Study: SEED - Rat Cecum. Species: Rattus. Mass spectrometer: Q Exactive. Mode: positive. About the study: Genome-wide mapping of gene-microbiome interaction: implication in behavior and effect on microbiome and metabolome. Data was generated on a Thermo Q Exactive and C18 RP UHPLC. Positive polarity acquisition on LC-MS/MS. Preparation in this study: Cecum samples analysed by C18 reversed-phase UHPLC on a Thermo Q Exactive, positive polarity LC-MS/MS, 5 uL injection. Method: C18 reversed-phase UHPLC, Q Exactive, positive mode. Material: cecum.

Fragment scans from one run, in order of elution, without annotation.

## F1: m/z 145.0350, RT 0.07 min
78.9970 2
84.9597 15
97.0074 9
104.0085 2
121.9660 11
122.0191 100
126.9553 2

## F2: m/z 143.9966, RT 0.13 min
84.9597 100
97.0075 12
102.9481 3
102.9700 16
120.0234 44
120.9810 5
121.9663 7
122.0191 54

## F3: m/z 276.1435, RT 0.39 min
69.0338 14
70.0654 15
72.0809 20
84.0443 24
84.0807 55
85.0284 12
86.0964 65
87.0315 13
88.0393 48
97.0285 19
112.0392 11
112.1120 13
127.0388 18
128.1069 10
129.1022 31
130.0497 17
130.0862 17
132.1017 37
143.0575 15
144.1019 15
146.1649 10
147.1132 11
159.0275 36
161.0683 16
212.1275 34
230.1385 100
258.1327 91
276.1418 67

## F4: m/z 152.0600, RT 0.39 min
56.0498 1
56.9652 1
92.9001 1
106.0484 1
110.0348 17
110.0598 1
111.9683 1
124.0754 1
128.0452 6
133.9269 1
134.0600 5
135.0297 5
136.0139 3
152.0566 100

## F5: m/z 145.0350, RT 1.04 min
84.9597 15
97.0074 7
118.0648 16
121.9660 10
122.0190 100

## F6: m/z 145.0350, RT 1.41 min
84.9597 16
97.0076 5
104.0085 4
121.9661 11
122.0190 100

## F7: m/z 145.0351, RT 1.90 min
84.9598 15
97.0076 7
104.0086 3
121.9662 11
122.0190 100

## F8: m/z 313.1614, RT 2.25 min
70.0654 9
72.0811 10
84.0444 7
84.0807 12
86.0964 14
129.1018 11
313.1607 100

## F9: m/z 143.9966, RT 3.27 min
60.9868 2
62.9294 5
78.9971 7
84.9597 75
97.0075 26
102.0129 8
102.9702 14
103.0540 3
103.9554 3
104.0083 3
117.0697 8
120.0235 70
120.9804 2
121.9660 36
122.0191 100

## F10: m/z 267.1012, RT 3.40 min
57.9470 4
107.0491 23
156.0765 5
179.0853 5
203.1425 6
207.0793 8
221.0965 25
225.0907 52
239.1071 7
249.0912 51
249.1475 8
267.0987 100

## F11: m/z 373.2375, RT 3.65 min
54.0762 3
104.8838 4
115.0362 10
182.8727 4
225.1714 4
261.1931 4
281.1714 16
333.0617 100

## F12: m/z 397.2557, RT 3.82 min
216.0056 3
272.1282 13
379.2438 4
397.2555 100
